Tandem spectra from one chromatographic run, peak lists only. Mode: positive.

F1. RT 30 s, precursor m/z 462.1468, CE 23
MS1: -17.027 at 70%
   mass/charge      Abundance
       59.0588           1639
       80.0745           1464
       97.9025           1531
      159.0714           1531
      191.1640           1538
      202.0782           8013
      203.0815           1886
      228.9660          10000
      234.8509           1472
      345.2078           1498
      420.6639           1479

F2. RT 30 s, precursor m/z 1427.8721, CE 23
   mass/charge      Abundance
      202.0780          10000
      228.9670           5479
      308.9756           2776
      531.7381           2593
      546.6406           2903
      644.0841           2678
      841.0448           2834
     1129.1300           3350

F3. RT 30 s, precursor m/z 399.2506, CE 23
   mass/charge      Abundance
      140.9039           2821
      158.0385           3462
      202.0780          10000
      235.2641           2725
      242.0039           2533
      259.1414           2732
      303.7686           2586

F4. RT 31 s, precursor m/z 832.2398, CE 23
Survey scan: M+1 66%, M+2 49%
   mass/charge      Abundance
      105.0879            797
      125.1340            678
      141.9693            800
      202.0776           3936
      211.8123            809
      221.0853           2061
      239.0954           1169
      262.2672            804
      281.0510           1427
      299.0622           2915
      355.0703          10000
      415.0376           1333
      429.0885           1163
      535.1382            739
      798.6006            779
      811.9468            828

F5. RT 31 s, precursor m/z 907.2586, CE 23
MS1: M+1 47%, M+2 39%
   mass/charge      Abundance
      107.9669           2179
      173.8179           2185
      202.0781          10000
      228.9674           4143
      310.3420           2150
      355.0750           2003
      429.0902           2247

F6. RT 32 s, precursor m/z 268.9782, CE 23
   mass/charge      Abundance
       61.9069           1785
      118.9759           1659
      202.0784          10000
      228.9586           7070
      228.9740           4993

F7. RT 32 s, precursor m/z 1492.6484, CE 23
   mass/charge      Abundance
      202.0781          10000
      228.9667           3037
      236.8488           1833
      276.0314           1688
      313.2708           1829
      359.0417           1630
      797.4740           1824
     1071.3431           2249
     1202.4586           1984
     1371.3761           1633

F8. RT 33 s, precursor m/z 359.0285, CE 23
   mass/charge      Abundance
       51.5972           7754
       51.7875          10000
       53.5293           8643
       68.2083           8140
       76.1304           7539
      132.6620           8530
      135.5578           7524
      142.0467           7646
      260.3588           9805

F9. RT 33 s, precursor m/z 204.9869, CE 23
   mass/charge      Abundance
       79.9388           1029
       88.9781           1677
      204.9870          10000

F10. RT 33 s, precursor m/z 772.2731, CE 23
   mass/charge      Abundance
       80.9480           2496
      228.2676           2344
      228.9570           8325
      228.9734          10000
      743.4868           2299

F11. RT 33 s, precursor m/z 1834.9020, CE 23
   mass/charge      Abundance
      206.5881           8125
      305.6684           9004
      347.4451           8701
      409.7083           9521
      545.8184           8286
     1001.7662           8721
     1024.6327           9058
     1258.4617           9482
     1295.6351          10000
     1461.9120           8887

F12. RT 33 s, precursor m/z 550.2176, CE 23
   mass/charge      Abundance
       91.8661           7363
      101.8639           6143
      119.0297           6660
      124.1125           7490
      146.8280           7319
      227.9475           6128
      228.9635          10000

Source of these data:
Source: Homo sapiens
MS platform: Thermo Orbitrap Exploris 240
Sample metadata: time: 48 hours post infection; treatment: HCMV infection (TB40/E-GFP); strain: HFF-hTERT fibroblasts; material: cultured fibroblast cells; sample source: Primary human fibroblast cells (HFF)
Data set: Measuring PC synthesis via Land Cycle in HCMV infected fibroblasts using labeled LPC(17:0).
